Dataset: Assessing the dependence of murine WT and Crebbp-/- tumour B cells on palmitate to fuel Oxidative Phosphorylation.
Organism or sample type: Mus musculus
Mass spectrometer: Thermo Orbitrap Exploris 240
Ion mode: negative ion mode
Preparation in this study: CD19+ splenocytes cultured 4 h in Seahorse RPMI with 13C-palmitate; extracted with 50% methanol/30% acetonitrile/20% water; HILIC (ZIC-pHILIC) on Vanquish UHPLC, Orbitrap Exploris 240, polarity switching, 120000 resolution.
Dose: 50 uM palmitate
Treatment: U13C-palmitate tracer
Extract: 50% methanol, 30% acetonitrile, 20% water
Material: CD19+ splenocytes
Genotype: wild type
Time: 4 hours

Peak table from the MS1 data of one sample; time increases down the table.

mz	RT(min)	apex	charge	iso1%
587.385	1.23	2.9e5	2	77
392.761	1.23	2.0e5	2	54
899.588	1.23	6.5e4	-	-
762.567	1.23	6.3e4	-	-
83.058	1.23	6.2e4	-	-
82.057	1.25	4.4e4	-	-
763.512	1.26	5.0e5	-	-
754.562	1.26	3.8e5	-	-
768.545	1.26	3.6e5	-	-
656.425	1.26	3.3e5	1	25
780.577	1.26	2.1e5	-	-
279.164	1.26	1.7e5	-	-
85.172	1.26	1.1e5	-	-
474.286	1.26	1.1e5	-	-
871.534	1.26	6.4e4	-	-
772.528	1.28	5.7e5	-	-
751.548	1.28	3.5e5	-	-
681.297	1.28	3.2e5	-	-
279.233	1.28	2.1e5	-	-
395.244	1.28	1.9e5	-	-
337.206	1.28	1.8e5	-	-
413.164	1.28	1.6e5	-	-
688.493	1.28	9.2e4	-	-
293.180	1.29	4.3e5	1	15
421.227	1.29	4.0e5	-	-
362.237	1.29	3.5e5	-	-
378.291	1.29	2.8e5	-	-
303.233	1.29	1.8e5	-	-
269.280	1.29	1.6e5	-	-
786.509	1.29	1.5e5	-	-
77.477	1.29	1.3e5	-	-
277.145	1.29	1.2e5	-	-
80.280	1.29	8.5e4	-	-
699.517	1.29	5.5e4	-	-
858.609	1.31	5.9e5	1	38
714.508	1.31	4.8e5	1	48
297.244	1.31	4.8e5	-	-
309.174	1.31	4.6e5	1	16
847.590	1.31	4.6e5	-	-
778.560	1.31	4.4e5	1	42
